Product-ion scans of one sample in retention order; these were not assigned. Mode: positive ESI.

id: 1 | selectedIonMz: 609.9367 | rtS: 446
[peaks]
117.091(100);
175.135(49);
186.125(56);
215.146(54);
273.189(42);
313.200(44);
331.226(33);
601.927(45);
608.377(56);
609.936(76)

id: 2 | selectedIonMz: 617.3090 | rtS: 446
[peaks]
177.028(11);
308.299(15);
315.098(32);
337.105(15);
613.908(13);
614.418(15);
614.593(26);
615.449(16);
615.601(24);
617.307(100)

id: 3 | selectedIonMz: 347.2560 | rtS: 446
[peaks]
89.062(9);
137.060(7);
163.079(7);
164.085(5);
187.097(6);
249.106(6);
253.999(5);
286.906(8);
335.228(8);
347.253(100)

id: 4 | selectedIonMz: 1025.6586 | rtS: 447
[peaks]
87.042(15);
127.083(6);
205.061(7);
449.803(5);
892.581(7);
970.386(7);
979.635(13);
1021.719(22);
1022.709(15);
1025.654(100)

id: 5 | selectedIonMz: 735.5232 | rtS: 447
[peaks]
124.079(6);
184.082(8);
276.189(6);
330.199(5);
365.133(8);
513.262(7);
732.520(8);
732.592(6);
733.545(7);
735.526(100)

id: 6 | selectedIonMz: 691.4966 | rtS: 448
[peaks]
117.094(7);
213.128(6);
233.073(6);
337.099(5);
365.129(7);
622.105(8);
685.445(8);
689.345(7);
689.436(6);
691.497(100)

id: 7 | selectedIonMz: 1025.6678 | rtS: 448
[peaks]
87.046(7);
119.079(5);
157.061(5);
326.220(7);
501.382(5);
603.099(5);
883.531(5);
980.644(6);
1022.699(12);
1025.660(100)

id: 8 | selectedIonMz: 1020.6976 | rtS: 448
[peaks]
87.043(31);
666.463(16);
784.870(14);
979.593(14);
1016.573(23);
1017.639(28);
1017.698(21);
1018.646(13);
1018.708(14);
1020.705(100)

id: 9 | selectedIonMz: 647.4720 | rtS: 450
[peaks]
101.068(3);
175.137(3);
191.101(3);
337.043(6);
337.105(100);
338.109(13);
609.889(3);
639.443(4);
645.344(4);
647.470(63)

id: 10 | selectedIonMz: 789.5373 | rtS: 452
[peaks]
145.068(5);
184.076(8);
352.231(4);
542.187(5);
551.318(6);
597.876(5);
679.666(5);
785.573(8);
786.564(8);
789.530(100)

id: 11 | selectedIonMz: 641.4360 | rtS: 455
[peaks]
117.089(11);
157.125(9);
175.131(7);
325.203(24);
326.200(10);
337.104(38);
630.952(7);
638.962(11);
639.445(8);
641.436(100)

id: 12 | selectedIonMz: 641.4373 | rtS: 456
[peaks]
117.091(14);
175.133(4);
186.123(8);
215.149(5);
244.160(4);
325.196(16);
337.106(12);
630.443(4);
639.463(7);
641.435(100)

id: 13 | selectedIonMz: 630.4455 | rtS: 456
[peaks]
81.030(15);
117.092(51);
175.136(68);
186.125(56);
215.147(47);
233.175(22);
244.172(25);
321.330(22);
505.339(15);
628.613(100)

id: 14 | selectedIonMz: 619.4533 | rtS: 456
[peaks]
99.080(15);
117.090(100);
137.110(14);
157.121(15);
175.134(71);
204.157(22);
233.176(40);
291.219(14);
309.230(12);
616.436(20)

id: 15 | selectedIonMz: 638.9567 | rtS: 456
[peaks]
117.090(59);
175.133(40);
186.124(48);
215.144(35);
308.297(22);
325.197(100);
326.205(24);
337.106(66);
630.443(32);
638.961(29)

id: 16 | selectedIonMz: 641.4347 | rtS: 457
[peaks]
117.091(13);
175.132(4);
186.126(5);
215.145(7);
325.197(7);
337.103(14);
630.948(5);
638.961(7);
639.459(8);
641.434(100)

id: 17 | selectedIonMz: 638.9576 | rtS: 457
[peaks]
115.074(16);
117.092(77);
175.130(40);
271.206(16);
273.188(26);
325.200(100);
337.108(91);
338.109(21);
636.593(23);
638.953(44)

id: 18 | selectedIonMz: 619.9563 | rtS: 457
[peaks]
99.080(17);
108.088(41);
117.091(100);
137.106(24);
175.132(48);
176.136(11);
204.152(35);
233.178(45);
349.259(11);
616.607(15)

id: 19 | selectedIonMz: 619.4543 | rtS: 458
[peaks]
99.080(38);
108.085(42);
115.076(26);
117.091(100);
137.105(21);
175.131(59);
233.175(26);
616.603(22);
617.434(18);
617.468(19)

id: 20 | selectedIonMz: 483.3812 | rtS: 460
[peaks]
142.947(3);
164.928(4);
225.115(3);
231.074(3);
480.351(4);
480.550(6);
481.133(3);
481.354(87);
481.419(3);
483.378(100)

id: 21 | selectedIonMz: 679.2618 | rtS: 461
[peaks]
337.106(47);
338.111(11);
353.032(2);
365.061(4);
365.136(100);
366.139(34);
367.142(4);
676.443(3);
676.519(3);
677.448(6)

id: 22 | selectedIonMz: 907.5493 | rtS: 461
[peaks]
125.001(9);
208.258(4);
215.078(4);
580.097(4);
752.500(4);
767.431(4);
863.559(4);
904.569(4);
905.643(4);
907.552(100)

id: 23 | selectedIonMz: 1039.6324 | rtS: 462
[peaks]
142.948(5);
154.078(7);
219.141(5);
533.367(7);
633.202(5);
701.564(5);
742.745(5);
1018.809(6);
1035.769(5);
1039.634(100)

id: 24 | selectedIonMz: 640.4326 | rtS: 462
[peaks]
115.073(26);
117.089(18);
186.130(17);
233.174(23);
325.201(38);
326.208(22);
337.105(42);
338.104(25);
448.307(18);
640.432(100)

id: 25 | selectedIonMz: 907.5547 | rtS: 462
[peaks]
117.086(5);
125.006(5);
313.242(5);
337.104(5);
563.343(4);
696.018(5);
904.638(8);
905.538(4);
905.628(6);
907.547(100)

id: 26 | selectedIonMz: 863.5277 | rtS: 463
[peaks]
193.113(6);
477.238(5);
489.357(7);
551.319(56);
552.323(22);
859.530(5);
859.581(5);
860.555(7);
861.595(8);
863.523(100)

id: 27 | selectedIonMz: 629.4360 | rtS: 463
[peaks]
99.080(31);
115.076(46);
185.117(100);
186.123(26);
214.138(47);
308.297(41);
321.326(41);
322.333(32);
325.196(33);
626.601(26)

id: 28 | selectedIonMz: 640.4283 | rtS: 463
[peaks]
115.077(12);
243.157(15);
325.197(39);
326.201(17);
335.344(9);
337.108(40);
338.108(11);
365.139(9);
387.227(7);
640.431(100)

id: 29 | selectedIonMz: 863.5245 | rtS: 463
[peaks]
261.186(4);
323.216(5);
337.104(5);
439.502(5);
486.375(5);
551.313(41);
552.329(20);
697.645(4);
860.575(5);
863.521(100)

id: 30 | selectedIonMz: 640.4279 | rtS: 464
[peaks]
214.138(9);
283.259(8);
325.196(25);
337.104(50);
338.104(14);
621.417(8);
629.951(11);
637.531(8);
638.456(11);
640.428(100)

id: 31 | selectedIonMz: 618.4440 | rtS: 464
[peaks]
108.087(57);
115.074(100);
175.135(76);
204.159(58);
233.173(78);
262.193(58);
291.221(99);
615.351(59);
615.590(85);
616.455(69)

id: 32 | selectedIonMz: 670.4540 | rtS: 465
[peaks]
117.090(13);
175.135(7);
325.201(7);
365.136(24);
667.447(14);
667.490(11);
667.976(12);
668.485(16);
668.604(7);
670.459(100)

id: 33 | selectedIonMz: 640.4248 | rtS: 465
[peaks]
115.075(11);
117.093(7);
214.135(22);
243.165(9);
283.261(8);
325.198(34);
337.107(57);
387.244(8);
637.957(10);
640.426(100)

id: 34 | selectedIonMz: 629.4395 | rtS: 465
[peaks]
81.032(45);
115.077(67);
185.118(58);
214.136(67);
215.144(35);
272.181(35);
308.292(57);
321.329(100);
626.594(35);
627.602(43)

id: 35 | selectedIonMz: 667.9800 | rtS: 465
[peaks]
117.094(21);
288.854(20);
311.288(23);
325.197(55);
337.100(29);
365.140(60);
366.150(19);
429.289(19);
445.316(19);
665.437(100)

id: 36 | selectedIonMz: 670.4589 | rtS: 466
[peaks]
117.091(9);
215.145(7);
244.169(8);
337.109(8);
365.134(16);
366.142(9);
667.517(8);
667.970(11);
668.477(18);
670.455(100)

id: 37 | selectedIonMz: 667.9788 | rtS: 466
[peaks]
175.131(30);
215.147(66);
325.201(46);
357.260(33);
365.137(47);
366.143(37);
659.468(35);
665.446(100);
666.462(83);
667.980(76)

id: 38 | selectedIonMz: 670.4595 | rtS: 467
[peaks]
117.089(8);
175.132(4);
186.126(4);
233.174(4);
244.167(7);
325.200(8);
365.136(8);
667.979(12);
668.483(7);
670.456(100)

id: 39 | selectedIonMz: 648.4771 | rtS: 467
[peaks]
87.045(3);
99.081(5);
117.092(10);
146.111(4);
175.133(12);
204.152(5);
233.178(7);
291.225(3);
337.105(100);
338.113(9)

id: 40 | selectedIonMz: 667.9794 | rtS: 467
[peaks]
117.090(53);
175.136(36);
186.119(40);
233.174(44);
365.137(100);
366.144(36);
447.301(41);
659.969(36);
665.440(71);
667.977(82)

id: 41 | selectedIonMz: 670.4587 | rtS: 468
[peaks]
117.091(9);
175.133(4);
186.125(3);
215.146(3);
244.164(3);
365.135(3);
505.336(3);
667.979(9);
668.487(3);
670.455(100)

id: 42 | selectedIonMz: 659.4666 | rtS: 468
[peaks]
81.030(20);
101.096(20);
117.091(100);
118.094(18);
175.134(44);
186.126(26);
215.146(58);
233.174(42);
244.168(41);
563.380(18)

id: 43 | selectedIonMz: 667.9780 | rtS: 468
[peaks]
117.090(84);
175.133(85);
186.125(77);
215.148(46);
233.173(56);
273.184(56);
365.134(76);
389.255(47);
665.434(46);
667.977(100)

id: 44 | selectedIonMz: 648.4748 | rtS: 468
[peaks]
115.075(5);
117.090(26);
157.122(5);
175.134(13);
204.153(7);
233.176(8);
291.223(3);
337.105(100);
338.106(14);
645.429(3)

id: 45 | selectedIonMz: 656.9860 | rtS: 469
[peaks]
99.083(24);
101.095(26);
117.091(100);
175.133(30);
186.124(44);
215.145(55);
233.174(31);
273.186(28);
447.287(28);
621.418(17)

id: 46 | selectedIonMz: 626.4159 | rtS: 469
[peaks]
87.047(7);
99.080(6);
115.074(7);
214.141(5);
308.294(6);
321.329(16);
322.327(8);
325.204(6);
622.401(6);
626.412(100)

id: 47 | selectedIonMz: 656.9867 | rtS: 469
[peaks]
81.031(21);
117.090(100);
175.129(27);
186.125(43);
215.146(51);
273.186(18);
389.248(23);
447.292(34);
505.340(22);
621.421(19)

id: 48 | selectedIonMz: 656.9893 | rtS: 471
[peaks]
81.030(36);
115.075(38);
117.091(100);
175.133(78);
186.125(90);
215.147(62);
233.176(35);
244.164(62);
447.295(36);
505.342(37)

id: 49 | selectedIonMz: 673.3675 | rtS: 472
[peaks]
337.110(2);
365.139(2);
407.203(4);
669.458(3);
669.954(5);
670.455(100);
670.882(5);
670.960(69);
671.459(33);
673.370(12)

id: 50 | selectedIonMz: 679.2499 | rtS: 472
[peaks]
199.947(2);
229.151(2);
337.106(39);
338.106(8);
365.136(100);
366.141(23);
373.190(3);
508.519(3);
620.409(2);
677.424(2)

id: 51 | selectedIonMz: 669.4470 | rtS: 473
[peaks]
117.090(46);
186.126(18);
244.163(14);
325.196(11);
365.135(16);
599.289(12);
659.465(21);
666.970(14);
667.471(20);
669.452(100)

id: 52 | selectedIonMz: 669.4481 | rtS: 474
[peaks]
117.089(13);
185.118(10);
325.198(22);
345.242(8);
365.135(20);
666.434(10);
666.506(10);
666.976(22);
667.473(10);
669.450(100)

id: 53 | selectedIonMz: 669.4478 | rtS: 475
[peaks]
115.076(9);
244.170(10);
273.184(8);
302.204(8);
325.198(13);
365.135(11);
666.445(7);
666.974(8);
667.493(8);
669.449(100)

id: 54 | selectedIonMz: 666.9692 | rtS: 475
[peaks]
115.075(24);
233.178(24);
243.158(22);
272.176(24);
313.220(23);
325.202(21);
365.137(42);
621.413(26);
665.444(100);
666.963(35)

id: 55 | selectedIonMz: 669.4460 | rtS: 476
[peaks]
173.127(7);
215.148(8);
325.204(7);
326.202(11);
359.752(9);
365.137(12);
366.146(9);
666.960(10);
667.477(14);
669.451(100)

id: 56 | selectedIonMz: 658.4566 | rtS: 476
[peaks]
81.031(31);
115.073(71);
117.093(20);
175.136(45);
185.115(100);
233.176(22);
387.239(30);
389.252(21);
445.274(21);
655.442(31)

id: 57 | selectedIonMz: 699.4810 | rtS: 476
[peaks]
175.134(11);
186.123(12);
273.183(7);
283.271(7);
331.271(7);
337.113(14);
540.455(11);
697.002(14);
697.504(17);
699.476(100)

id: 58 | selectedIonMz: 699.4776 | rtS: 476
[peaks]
117.093(6);
244.167(7);
337.109(18);
385.227(6);
688.483(8);
688.984(6);
689.981(5);
696.999(22);
697.504(18);
699.479(100)

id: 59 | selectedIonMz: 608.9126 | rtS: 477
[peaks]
87.044(100);
117.090(19);
200.121(35);
203.129(42);
213.968(15);
261.164(15);
447.329(16);
479.258(14);
537.413(16);
608.910(69)

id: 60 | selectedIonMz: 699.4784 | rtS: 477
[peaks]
87.042(3);
175.133(3);
215.147(9);
233.177(4);
244.170(5);
273.188(5);
337.109(4);
697.003(21);
697.508(12);
699.478(100)

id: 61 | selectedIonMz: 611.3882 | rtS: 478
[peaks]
87.042(17);
175.131(6);
200.118(7);
307.311(10);
337.104(8);
588.393(6);
608.386(7);
608.910(13);
609.411(11);
611.389(100)

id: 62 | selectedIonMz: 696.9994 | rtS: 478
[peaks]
117.091(67);
175.134(80);
186.128(33);
192.097(26);
215.155(46);
273.194(42);
311.287(26);
325.211(25);
688.486(28);
696.994(100)

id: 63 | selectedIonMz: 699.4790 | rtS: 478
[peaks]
81.031(2);
117.092(5);
157.104(3);
175.137(3);
215.144(5);
447.296(3);
688.480(3);
696.996(18);
697.505(11);
699.477(100)

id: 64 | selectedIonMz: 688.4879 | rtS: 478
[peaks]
81.032(24);
117.091(100);
157.104(24);
175.133(38);
186.124(20);
215.147(42);
233.171(25);
244.170(35);
273.187(34);
337.108(20)

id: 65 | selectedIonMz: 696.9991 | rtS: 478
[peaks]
117.093(73);
175.131(59);
215.145(47);
233.174(24);
244.170(32);
273.187(26);
291.216(24);
313.198(23);
505.337(24);
696.996(100)

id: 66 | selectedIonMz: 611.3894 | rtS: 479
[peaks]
87.044(31);
117.085(4);
133.099(4);
200.123(6);
307.312(5);
421.352(4);
608.390(9);
608.923(6);
609.414(18);
611.389(100)

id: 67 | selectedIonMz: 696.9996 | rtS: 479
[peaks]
117.091(21);
175.134(17);
215.144(14);
233.167(14);
302.203(13);
331.728(21);
371.235(13);
447.291(25);
694.466(14);
697.006(100)

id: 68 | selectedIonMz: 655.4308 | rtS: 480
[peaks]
87.045(10);
200.119(10);
337.107(76);
338.111(64);
339.111(20);
652.409(12);
652.945(7);
653.398(6);
653.453(10);
655.434(100)

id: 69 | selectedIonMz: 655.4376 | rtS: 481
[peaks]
200.126(11);
337.103(100);
338.066(10);
338.109(82);
339.114(16);
605.317(10);
632.439(10);
652.062(16);
652.949(23);
653.456(29)

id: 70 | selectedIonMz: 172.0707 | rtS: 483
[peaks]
130.061(100)

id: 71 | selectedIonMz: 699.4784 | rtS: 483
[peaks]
117.091(4);
175.135(6);
215.145(4);
244.163(4);
273.191(5);
302.213(4);
389.253(3);
696.997(12);
697.502(6);
699.476(100)

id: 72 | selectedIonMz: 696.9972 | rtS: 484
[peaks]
81.030(51);
115.072(56);
117.089(70);
175.133(66);
186.122(94);
337.104(48);
505.337(75);
679.454(44);
688.994(51);
697.004(100)

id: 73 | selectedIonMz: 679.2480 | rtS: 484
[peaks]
117.091(23);
137.107(14);
175.132(19);
204.157(9);
233.174(14);
337.107(50);
338.110(10);
365.136(100);
366.137(22);
677.434(10)

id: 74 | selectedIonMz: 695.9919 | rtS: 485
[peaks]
115.077(59);
117.091(72);
215.145(55);
233.175(76);
243.163(50);
273.192(51);
331.231(52);
505.331(51);
561.368(45);
695.982(100)

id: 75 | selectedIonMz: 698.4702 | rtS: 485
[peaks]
117.094(12);
156.097(10);
157.104(6);
185.132(5);
215.155(7);
337.102(8);
687.479(7);
695.988(19);
696.469(11);
698.471(100)

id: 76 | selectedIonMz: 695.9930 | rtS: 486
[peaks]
115.077(100);
117.089(42);
214.138(42);
244.168(78);
301.208(27);
331.238(47);
387.236(43);
445.279(34);
693.466(50);
695.984(63)

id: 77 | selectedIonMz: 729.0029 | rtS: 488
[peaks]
117.090(13);
175.132(9);
186.126(6);
279.200(4);
337.106(6);
717.507(5);
725.596(11);
726.024(8);
726.521(12);
729.000(100)

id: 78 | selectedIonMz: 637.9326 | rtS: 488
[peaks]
81.030(18);
87.044(100);
203.129(19);
229.145(20);
283.258(16);
325.201(62);
337.108(60);
338.106(18);
635.974(13);
637.937(55)

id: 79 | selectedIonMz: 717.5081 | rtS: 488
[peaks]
81.031(24);
117.092(100);
157.124(28);
175.132(24);
186.126(59);
215.145(23);
233.178(34);
244.167(79);
273.196(20);
337.103(28)

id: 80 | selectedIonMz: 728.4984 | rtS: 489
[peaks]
117.091(7);
175.134(8);
186.125(3);
233.173(4);
273.188(3);
724.607(4);
725.496(3);
726.022(12);
726.526(10);
728.498(100)

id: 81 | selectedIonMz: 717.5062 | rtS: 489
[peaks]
101.097(25);
117.090(100);
175.133(86);
186.124(47);
215.145(49);
233.175(36);
244.169(35);
273.187(36);
331.211(28);
389.258(26)

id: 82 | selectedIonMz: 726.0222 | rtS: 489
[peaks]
117.093(65);
175.134(51);
215.146(36);
233.180(43);
244.164(26);
621.411(23);
723.396(43);
723.600(100);
724.477(33);
726.029(82)

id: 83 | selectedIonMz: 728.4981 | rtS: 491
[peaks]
115.075(3);
117.091(9);
175.133(5);
186.124(3);
233.175(4);
302.203(3);
447.294(3);
726.023(18);
726.523(9);
728.500(100)

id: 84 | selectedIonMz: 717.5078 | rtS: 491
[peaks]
115.075(24);
117.091(100);
175.134(65);
186.123(57);
215.147(71);
233.176(43);
244.168(48);
273.188(38);
389.252(33);
505.340(24)

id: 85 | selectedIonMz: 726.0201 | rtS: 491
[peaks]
101.097(25);
117.090(73);
175.134(40);
186.125(27);
233.173(26);
273.189(36);
447.294(26);
505.337(31);
724.481(25);
726.020(100)

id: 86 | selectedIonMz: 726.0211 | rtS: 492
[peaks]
99.082(27);
117.091(65);
175.134(52);
233.179(19);
273.185(32);
302.208(23);
447.285(27);
563.381(22);
621.432(22);
726.021(100)

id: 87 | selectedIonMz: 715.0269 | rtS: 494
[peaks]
101.095(32);
117.091(100);
175.134(70);
186.125(72);
215.148(78);
233.175(66);
244.165(61);
273.189(58);
302.208(34);
331.222(38)

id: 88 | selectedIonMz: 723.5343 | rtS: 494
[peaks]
117.091(100);
175.134(36);
186.126(17);
215.143(23);
233.180(18);
389.255(26);
447.293(45);
563.375(26);
717.505(23);
721.583(39)

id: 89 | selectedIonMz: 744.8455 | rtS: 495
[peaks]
99.082(25);
115.073(33);
175.132(51);
302.711(25);
337.104(19);
726.337(23);
737.513(25);
742.859(50);
743.201(24);
744.837(100)

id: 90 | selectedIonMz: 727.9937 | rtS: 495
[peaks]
115.075(15);
175.132(20);
244.169(17);
302.213(16);
447.295(17);
563.379(21);
621.411(14);
725.510(19);
726.020(60);
727.995(100)

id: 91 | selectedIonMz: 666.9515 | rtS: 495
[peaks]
87.043(100);
203.129(20);
233.176(26);
258.163(16);
311.297(15);
599.422(30);
646.435(18);
664.473(17);
664.640(18);
666.955(65)

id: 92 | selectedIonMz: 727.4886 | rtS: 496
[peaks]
115.074(9);
117.089(13);
175.132(13);
233.173(11);
244.169(13);
447.298(9);
724.973(9);
725.020(13);
725.516(21);
727.491(100)

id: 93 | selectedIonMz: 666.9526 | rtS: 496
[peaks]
87.045(100);
101.098(13);
200.122(21);
203.131(24);
229.141(15);
325.199(13);
365.135(48);
599.421(17);
664.470(19);
666.952(91)

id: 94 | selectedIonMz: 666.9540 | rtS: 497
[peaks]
81.031(10);
87.044(44);
200.119(12);
203.129(10);
261.175(10);
287.185(11);
325.197(10);
365.132(14);
664.476(18);
666.955(100)

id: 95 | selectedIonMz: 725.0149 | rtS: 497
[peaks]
99.082(47);
108.085(42);
115.078(53);
117.091(83);
175.134(33);
233.174(51);
337.104(100);
365.144(32);
447.303(32);
725.014(67)

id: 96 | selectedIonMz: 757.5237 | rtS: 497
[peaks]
117.092(10);
175.129(7);
184.074(11);
273.185(8);
365.137(23);
696.116(7);
754.023(8);
754.523(8);
755.041(10);
757.522(100)

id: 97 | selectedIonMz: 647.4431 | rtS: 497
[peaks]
79.065(3);
87.044(11);
115.078(3);
117.091(4);
146.112(3);
175.131(6);
233.178(4);
309.305(3);
337.105(100);
338.111(13)

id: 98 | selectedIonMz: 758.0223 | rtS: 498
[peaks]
117.091(9);
184.072(24);
291.215(10);
337.107(10);
365.134(100);
366.140(12);
755.042(19);
755.547(25);
756.049(9);
758.020(93)

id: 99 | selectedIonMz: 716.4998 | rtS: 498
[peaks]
115.075(45);
117.089(26);
175.133(26);
185.115(40);
233.172(25);
423.333(26);
445.270(22);
713.472(100);
713.983(89);
714.478(78)

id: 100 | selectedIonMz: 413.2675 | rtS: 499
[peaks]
109.102(20);
149.062(8);
161.135(8);
163.109(7);
180.190(9);
190.135(9);
368.331(7);
411.086(8);
411.479(19);
413.264(100)

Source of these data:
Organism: Homo sapiens
Mass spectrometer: maXis
Material: feces
Data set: Danone fermentation study
